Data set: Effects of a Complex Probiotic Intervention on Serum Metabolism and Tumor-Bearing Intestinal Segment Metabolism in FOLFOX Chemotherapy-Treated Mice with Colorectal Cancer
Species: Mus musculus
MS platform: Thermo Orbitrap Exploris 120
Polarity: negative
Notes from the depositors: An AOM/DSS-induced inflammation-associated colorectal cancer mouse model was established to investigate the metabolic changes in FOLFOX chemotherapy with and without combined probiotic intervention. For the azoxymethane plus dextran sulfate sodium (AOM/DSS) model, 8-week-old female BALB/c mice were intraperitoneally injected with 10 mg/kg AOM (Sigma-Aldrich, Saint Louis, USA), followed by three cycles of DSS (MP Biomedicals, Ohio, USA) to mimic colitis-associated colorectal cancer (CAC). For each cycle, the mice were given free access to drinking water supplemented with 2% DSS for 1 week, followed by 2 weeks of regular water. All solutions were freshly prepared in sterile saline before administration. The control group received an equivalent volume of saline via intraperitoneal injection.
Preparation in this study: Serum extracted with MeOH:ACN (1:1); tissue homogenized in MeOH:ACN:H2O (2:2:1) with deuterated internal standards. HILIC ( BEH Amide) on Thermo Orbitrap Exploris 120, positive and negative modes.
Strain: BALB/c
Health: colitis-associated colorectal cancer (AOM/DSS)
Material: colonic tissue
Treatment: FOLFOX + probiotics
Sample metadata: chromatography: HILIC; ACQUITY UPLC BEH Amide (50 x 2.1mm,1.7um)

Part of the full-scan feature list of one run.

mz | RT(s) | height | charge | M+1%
296.007 | 31 | 1.1e6 | - | -
261.061 | 31 | 4.8e5 | - | -
143.991 | 31 | 4.3e5 | - | -
88.040 | 31 | 4.2e5 | - | -
198.933 | 31 | 3.5e5 | - | -
428.227 | 31 | 3.3e5 | - | -
423.235 | 31 | 2.6e5 | - | -
710.282 | 31 | 2.5e5 | - | -
159.965 | 31 | 2.5e5 | - | -
426.257 | 31 | 2.4e5 | - | -
175.024 | 32 | 1.6e6 | - | -
350.085 | 32 | 1.0e6 | 2 | 34
348.070 | 32 | 6.0e5 | - | -
201.025 | 32 | 5.7e5 | - | -
111.947 | 32 | 4.7e5 | - | -
168.102 | 32 | 4.1e5 | - | -
330.060 | 32 | 3.0e5 | - | -
511.272 | 32 | 2.7e5 | - | -
161.045 | 32 | 2.5e5 | - | -
511.166 | 32 | 1.3e6 | 1 | 26
207.050 | 32 | 1.2e6 | - | -
79.957 | 32 | 1.2e6 | - | -
185.118 | 32 | 4.6e5 | - | -
948.578 | 32 | 4.0e5 | 1 | 42
415.178 | 32 | 3.9e5 | - | -
114.056 | 32 | 2.4e5 | - | -
381.030 | 33 | 6.1e5 | - | -
937.525 | 33 | 3.7e5 | - | -
497.166 | 33 | 3.3e5 | - | -
664.271 | 33 | 3.0e5 | - | -
952.517 | 33 | 2.3e5 | - | -
913.523 | 33 | 2.3e5 | - | -
380.044 | 33 | 1.9e5 | - | -
137.986 | 33 | 1.9e5 | - | -
191.038 | 33 | 1.9e5 | - | -
281.574 | 34 | 9.8e5 | 2 | 24
226.995 | 34 | 9.8e5 | - | -
447.204 | 34 | 9.0e5 | - | -
302.062 | 34 | 7.4e5 | - | -
194.048 | 34 | 6.8e5 | - | -
280.621 | 34 | 4.6e5 | - | -
305.123 | 34 | 4.4e5 | - | -
315.253 | 34 | 3.9e5 | - | -
440.227 | 34 | 3.2e5 | - | -
228.993 | 34 | 2.7e5 | - | -
255.097 | 34 | 2.1e5 | - | -
998.593 | 34 | 1.4e6 | 1 | 46
918.593 | 34 | 1.3e6 | 1 | 57
944.609 | 34 | 1.1e6 | - | -
101.024 | 34 | 9.7e5 | - | -
962.536 | 34 | 6.1e5 | 1 | 60
916.576 | 34 | 5.7e5 | 1 | 49
241.071 | 34 | 5.5e5 | - | -
964.554 | 34 | 4.5e5 | - | -
827.553 | 34 | 4.1e5 | - | -
996.577 | 34 | 3.7e5 | - | -
187.097 | 34 | 3.3e5 | - | -
130.058 | 34 | 2.3e5 | - | -
221.154 | 34 | 2.1e5 | - | -
175.097 | 34 | 1.6e5 | - | -
852.609 | 35 | 1.5e6 | 1 | 58
871.575 | 35 | 1.4e6 | 1 | 50
850.594 | 35 | 1.2e6 | 1 | 42
848.579 | 35 | 1.1e6 | 1 | 48
890.589 | 35 | 1.0e6 | 1 | 50
80.279 | 35 | 9.6e5 | - | -
236.059 | 35 | 6.3e5 | - | -
936.520 | 35 | 6.2e5 | - | -
869.566 | 35 | 5.6e5 | - | -
145.086 | 35 | 4.8e5 | - | -
978.568 | 35 | 4.1e5 | 1 | 83
364.178 | 35 | 3.7e5 | - | -
151.039 | 35 | 3.3e5 | - | -
116.071 | 35 | 2.6e5 | - | -
316.121 | 35 | 2.3e5 | - | -
175.072 | 35 | 2.1e5 | - | -
994.563 | 35 | 1.9e5 | - | -
659.874 | 36 | 1.5e6 | 2 | 79
760.526 | 36 | 1.1e6 | 1 | 48
301.103 | 36 | 1.1e6 | - | -
147.011 | 36 | 1.0e6 | - | -
952.551 | 36 | 1.0e6 | - | -
85.837 | 36 | 9.6e5 | - | -
304.077 | 36 | 9.1e5 | - | -
954.568 | 36 | 8.8e5 | 1 | 72
479.276 | 36 | 8.5e5 | 1 | 30
658.865 | 36 | 6.7e5 | 2 | 71
990.614 | 36 | 6.5e5 | 1 | 69
988.598 | 36 | 6.2e5 | 1 | 64
798.540 | 36 | 5.7e5 | 1 | 50
912.521 | 36 | 5.5e5 | - | -
96.512 | 36 | 5.5e5 | - | -
970.561 | 36 | 5.3e5 | 1 | 58
427.268 | 36 | 4.9e5 | - | -
85.948 | 36 | 4.5e5 | - | -
956.583 | 36 | 4.5e5 | - | -
888.573 | 36 | 4.4e5 | - | -
86.061 | 36 | 3.9e5 | - | -
213.112 | 36 | 3.6e5 | - | -
628.837 | 36 | 3.4e5 | 2 | 76
785.506 | 36 | 3.1e5 | - | -
1126.763 | 36 | 3.1e5 | - | -
96.624 | 36 | 3.0e5 | - | -
966.567 | 36 | 2.9e5 | - | -
341.083 | 36 | 2.9e5 | - | -
260.033 | 36 | 1.9e5 | - | -
736.525 | 36 | 1.8e6 | 1 | 44
83.170 | 36 | 1.8e6 | - | -
937.554 | 36 | 1.8e6 | 1 | 72
165.055 | 36 | 1.7e6 | - | -
778.571 | 36 | 1.7e6 | 1 | 47
939.570 | 36 | 1.7e6 | - | -
80.391 | 36 | 1.1e6 | - | -
843.548 | 36 | 1.1e6 | 1 | 54
83.058 | 36 | 1.1e6 | - | -
922.538 | 36 | 9.5e5 | 1 | 52
180.015 | 36 | 9.4e5 | - | -
920.525 | 36 | 8.8e5 | 1 | 48
83.282 | 36 | 8.4e5 | - | -
744.494 | 36 | 7.9e5 | 1 | 54
941.581 | 36 | 7.0e5 | - | -
83.394 | 36 | 6.9e5 | - | -
93.398 | 36 | 6.6e5 | - | -
963.568 | 36 | 6.6e5 | - | -
145.050 | 36 | 5.6e5 | - | -
405.187 | 36 | 5.3e5 | - | -
854.585 | 36 | 5.2e5 | 1 | 68
321.090 | 36 | 5.2e5 | - | -
132.048 | 36 | 5.0e5 | - | -
142.060 | 36 | 4.8e5 | - | -
838.557 | 36 | 3.9e5 | - | -
83.505 | 36 | 3.6e5 | - | -
935.535 | 36 | 3.5e5 | - | -
974.594 | 36 | 3.3e5 | - | -
189.112 | 36 | 3.2e5 | - | -
93.509 | 36 | 3.1e5 | - | -
734.510 | 36 | 3.0e5 | - | -
981.581 | 36 | 2.7e5 | - | -
811.518 | 36 | 2.6e5 | - | -
251.128 | 36 | 2.4e5 | - | -
201.149 | 36 | 2.0e5 | - | -
201.112 | 36 | 2.0e5 | - | -
120.979 | 36 | 1.8e5 | - | -
720.494 | 37 | 1.5e6 | 1 | 52
645.858 | 37 | 1.4e6 | 2 | 85
786.504 | 37 | 1.4e6 | 1 | 52
1074.734 | 37 | 1.4e6 | 1 | 69
914.545 | 37 | 1.3e6 | - | -
940.557 | 37 | 1.3e6 | - | -
896.525 | 37 | 1.1e6 | 1 | 55
928.551 | 37 | 1.1e6 | 1 | 63
1100.747 | 37 | 9.5e5 | 1 | 58
794.573 | 37 | 9.0e5 | 1 | 56
233.117 | 37 | 8.7e5 | - | -
1098.734 | 37 | 7.9e5 | 1 | 72
800.580 | 37 | 6.9e5 | 1 | 78
828.609 | 37 | 6.5e5 | 1 | 53
847.578 | 37 | 6.2e5 | - | -
911.535 | 37 | 6.1e5 | - | -
845.563 | 37 | 6.1e5 | - | -
161.081 | 37 | 5.7e5 | - | -
85.171 | 37 | 5.5e5 | - | -
708.495 | 37 | 5.2e5 | - | -
942.571 | 37 | 4.9e5 | - | -
972.575 | 37 | 4.9e5 | 1 | 65
616.837 | 37 | 4.6e5 | - | -
1118.757 | 37 | 4.0e5 | 1 | 53
657.859 | 37 | 3.5e5 | 2 | 87
629.844 | 37 | 3.4e5 | 2 | 106
1124.750 | 37 | 3.0e5 | - | -
93.845 | 37 | 3.0e5 | - | -
87.838 | 37 | 2.9e5 | - | -
285.062 | 37 | 2.8e5 | - | -
93.622 | 37 | 2.8e5 | - | -
116.934 | 37 | 1.8e5 | - | -
315.195 | 38 | 1.7e6 | 1 | 23
353.233 | 38 | 1.3e6 | 1 | 28
155.020 | 38 | 1.2e6 | - | -
339.057 | 38 | 1.1e6 | - | -
109.040 | 38 | 1.0e6 | - | -
802.596 | 38 | 9.3e5 | 1 | 49
515.265 | 38 | 6.4e5 | - | -
948.579 | 38 | 4.6e5 | - | -
537.318 | 38 | 4.5e5 | - | -
393.227 | 38 | 3.9e5 | - | -
189.128 | 38 | 3.5e5 | - | -
163.025 | 38 | 3.3e5 | - | -
84.723 | 38 | 3.3e5 | - | -
455.227 | 38 | 3.2e5 | - | -
493.292 | 38 | 2.9e5 | - | -
85.283 | 38 | 2.9e5 | - | -
271.205 | 38 | 2.6e5 | - | -
696.494 | 38 | 2.6e5 | - | -
529.255 | 38 | 2.6e5 | - | -
84.947 | 38 | 2.5e5 | - | -
831.590 | 38 | 1.6e5 | - | -
533.286 | 38 | 1.7e6 | 1 | 35
814.558 | 38 | 8.3e5 | 1 | 54
387.193 | 38 | 7.3e5 | - | -
535.302 | 38 | 7.2e5 | - | -
694.478 | 38 | 3.3e5 | - | -
832.602 | 38 | 2.5e5 | - | -
804.611 | 39 | 9.8e5 | 1 | 51
179.034 | 39 | 5.0e5 | - | -
416.228 | 39 | 4.8e5 | - | -
454.224 | 39 | 4.7e5 | - | -
114.936 | 39 | 3.4e5 | - | -
401.239 | 39 | 3.3e5 | - | -
90.842 | 39 | 3.0e5 | - | -
617.339 | 39 | 3.0e5 | 2 | 74
703.440 | 39 | 2.9e5 | - | -
736.488 | 39 | 2.3e5 | - | -
82.057 | 39 | 1.8e5 | - | -
1039.157 | 39 | 1.7e5 | 2 | 197
115.040 | 40 | 1.7e6 | - | -
647.873 | 40 | 1.3e6 | 2 | 67
821.561 | 40 | 1.1e6 | 1 | 47
957.582 | 40 | 8.7e5 | 1 | 78
915.563 | 40 | 7.3e5 | - | -
300.038 | 40 | 7.3e5 | - | -
90.731 | 40 | 7.0e5 | - | -
953.549 | 40 | 6.6e5 | - | -
165.041 | 40 | 6.5e5 | - | -
329.232 | 40 | 6.3e5 | - | -
916.554 | 40 | 5.7e5 | - | -
620.850 | 40 | 5.2e5 | 2 | 46
1013.645 | 40 | 4.8e5 | 2 | 91
90.955 | 40 | 4.8e5 | - | -
622.360 | 40 | 4.6e5 | 2 | 49
1027.659 | 40 | 4.1e5 | 2 | 79
891.569 | 40 | 3.6e5 | - | -
638.850 | 40 | 3.4e5 | - | -
636.368 | 40 | 3.4e5 | - | -
1025.645 | 40 | 3.2e5 | 2 | 102
505.255 | 40 | 2.8e5 | - | -
982.570 | 40 | 2.6e5 | - | -
389.190 | 40 | 2.4e5 | - | -
918.576 | 40 | 2.0e5 | - | -
819.548 | 40 | 1.2e6 | - | -
447.204 | 40 | 9.1e5 | - | -
383.242 | 40 | 8.5e5 | 1 | 23
262.069 | 40 | 6.8e5 | 2 | 29
946.562 | 40 | 4.5e5 | - | -
830.584 | 40 | 3.6e5 | - | -
804.569 | 40 | 3.4e5 | 1 | 61
956.548 | 40 | 3.4e5 | - | -
446.238 | 40 | 3.2e5 | - | -
125.060 | 40 | 3.1e5 | - | -
91.066 | 40 | 2.1e5 | - | -
290.062 | 41 | 1.5e6 | - | -
287.087 | 41 | 1.5e6 | - | -
236.022 | 41 | 1.4e6 | - | -
525.232 | 41 | 9.3e5 | 1 | 30
157.086 | 41 | 6.2e5 | - | -
119.036 | 41 | 4.6e5 | - | -
294.045 | 41 | 4.5e5 | - | -
1012.638 | 41 | 2.9e5 | - | -
123.902 | 41 | 2.4e5 | - | -
137.024 | 41 | 1.6e5 | - | -
790.559 | 42 | 1.9e6 | 1 | 46
714.505 | 42 | 1.6e6 | 1 | 44
635.368 | 42 | 1.5e6 | - | -
716.520 | 42 | 9.2e5 | 1 | 49
350.144 | 42 | 5.7e5 | - | -
621.858 | 42 | 5.2e5 | 1 | 43
397.258 | 42 | 4.7e5 | - | -
97.040 | 42 | 3.4e5 | - | -
133.050 | 42 | 3.1e5 | - | -
411.273 | 42 | 3.1e5 | - | -
943.581 | 42 | 1.8e5 | - | -
381.263 | 42 | 1.7e5 | - | -
151.061 | 42 | 1.3e6 | - | -
531.297 | 42 | 7.6e5 | 1 | 31
381.124 | 42 | 7.0e5 | - | -
820.555 | 42 | 6.6e5 | - | -
315.082 | 42 | 6.5e5 | - | -
933.585 | 42 | 6.1e5 | - | -
931.570 | 42 | 5.6e5 | - | -
439.232 | 42 | 5.5e5 | - | -
700.331 | 42 | 4.7e5 | - | -
377.195 | 42 | 4.4e5 | - | -
793.534 | 42 | 4.1e5 | - | -
416.154 | 42 | 3.0e5 | - | -
892.554 | 42 | 2.8e5 | - | -
318.129 | 42 | 2.7e5 | - | -
257.175 | 42 | 2.6e5 | - | -
890.541 | 42 | 2.1e5 | - | -
103.035 | 42 | 2.0e5 | - | -
975.625 | 42 | 2.0e5 | - | -
418.108 | 42 | 2.0e5 | - | -
971.597 | 42 | 1.9e5 | - | -
712.489 | 42 | 1.8e5 | - | -
990.588 | 42 | 1.6e5 | - | -
225.112 | 43 | 1.4e6 | - | -
367.098 | 43 | 6.1e5 | - | -
279.079 | 43 | 4.6e5 | - | -
846.577 | 43 | 4.1e5 | - | -
729.874 | 43 | 3.2e5 | - | -
257.080 | 43 | 2.9e5 | - | -
518.273 | 43 | 2.8e5 | - | -
698.313 | 43 | 2.7e5 | - | -
494.273 | 43 | 2.6e5 | - | -
296.080 | 43 | 2.4e5 | - | -
163.112 | 43 | 2.4e5 | - | -
729.380 | 43 | 2.1e5 | - | -
130.014 | 44 | 9.7e5 | - | -
91.055 | 44 | 8.8e5 | - | -
350.600 | 44 | 7.2e5 | - | -
543.240 | 44 | 7.1e5 | 1 | 30
322.113 | 44 | 6.7e5 | - | -
947.598 | 44 | 6.0e5 | 1 | 75
730.880 | 44 | 4.3e5 | 2 | 56
498.249 | 44 | 3.5e5 | - | -
354.082 | 44 | 3.3e5 | - | -
338.053 | 44 | 2.9e5 | - | -
295.030 | 44 | 2.6e5 | - | -
941.562 | 44 | 2.5e5 | - | -
305.086 | 44 | 2.3e5 | - | -
120.979 | 44 | 2.3e5 | - | -
448.206 | 44 | 2.1e5 | - | -
401.082 | 44 | 2.1e5 | - | -
908.552 | 44 | 2.0e5 | - | -
484.216 | 44 | 1.8e5 | - | -
904.552 | 44 | 1.5e5 | - | -
702.346 | 44 | 1.4e5 | - | -
500.291 | 44 | 1.6e6 | - | -
293.050 | 44 | 6.3e5 | - | -
162.040 | 44 | 5.9e5 | - | -
949.612 | 44 | 5.3e5 | 1 | 59
915.541 | 44 | 4.7e5 | - | -
958.560 | 44 | 4.5e5 | - | -
795.545 | 44 | 4.0e5 | 1 | 58
326.087 | 44 | 3.9e5 | - | -
932.546 | 44 | 3.1e5 | - | -
872.594 | 44 | 2.3e5 | - | -
280.066 | 44 | 2.3e5 | - | -
306.081 | 44 | 2.2e5 | - | -
973.608 | 44 | 2.1e5 | - | -
907.566 | 44 | 2.1e5 | - | -
154.014 | 44 | 2.0e5 | - | -
498.324 | 44 | 2.0e5 | - | -
395.242 | 44 | 1.7e5 | - | -
511.166 | 45 | 1.2e6 | 1 | 28
250.056 | 45 | 1.1e6 | - | -
433.217 | 45 | 1.0e6 | - | -
172.024 | 45 | 8.8e5 | - | -
416.192 | 45 | 6.0e5 | - | -
135.045 | 45 | 5.6e5 | - | -
930.575 | 45 | 5.3e5 | - | -
932.591 | 45 | 4.9e5 | - | -
320.097 | 45 | 4.4e5 | - | -
222.043 | 45 | 3.6e5 | - | -
905.550 | 45 | 3.5e5 | - | -
434.201 | 45 | 3.3e5 | - | -
447.104 | 45 | 3.1e5 | - | -
323.097 | 45 | 2.5e5 | - | -
730.378 | 45 | 2.5e5 | - | -
471.106 | 45 | 2.0e5 | - | -
296.991 | 45 | 1.9e5 | - | -
94.980 | 46 | 9.7e5 | - | -
170.996 | 46 | 7.1e5 | - | -
148.040 | 46 | 5.1e5 | - | -
249.062 | 46 | 4.6e5 | - | -
934.565 | 46 | 4.5e5 | 1 | 45
657.287 | 46 | 4.3e5 | - | -
513.200 | 46 | 3.1e5 | - | -
923.596 | 46 | 2.6e5 | - | -
533.147 | 46 | 2.3e5 | - | -
275.040 | 46 | 2.2e5 | - | -
363.049 | 46 | 2.0e5 | - | -
445.189 | 46 | 2.0e5 | - | -
764.546 | 46 | 1.9e5 | - | -
164.035 | 46 | 1.9e5 | - | -
446.613 | 46 | 1.8e5 | - | -
580.289 | 46 | 1.8e5 | - | -
450.205 | 46 | 1.5e5 | - | -
351.092 | 46 | 1.8e6 | 2 | 45
137.986 | 46 | 1.6e6 | - | -
674.314 | 46 | 1.2e6 | - | -
363.066 | 46 | 3.9e5 | - | -
128.035 | 46 | 3.9e5 | - | -
268.085 | 46 | 2.9e5 | - | -
352.091 | 46 | 2.4e5 | - | -
549.121 | 46 | 2.1e5 | - | -
483.225 | 46 | 1.8e5 | - | -
145.014 | 47 | 1.3e6 | - | -
118.014 | 47 | 1.3e6 | - | -
83.013 | 47 | 9.7e5 | - | -
175.024 | 47 | 6.7e5 | - | -
255.035 | 47 | 5.4e5 | - | -
112.003 | 47 | 5.1e5 | - | -
906.534 | 47 | 2.4e5 | - | -
146.024 | 47 | 2.3e5 | - | -
235.034 | 47 | 1.7e5 | - | -
383.045 | 48 | 1.7e6 | 1 | 13
144.001 | 48 | 4.9e5 | - | -
346.040 | 48 | 4.2e5 | - | -
97.004 | 48 | 4.0e5 | - | -
761.579 | 48 | 3.0e5 | - | -
169.011 | 48 | 2.9e5 | - | -
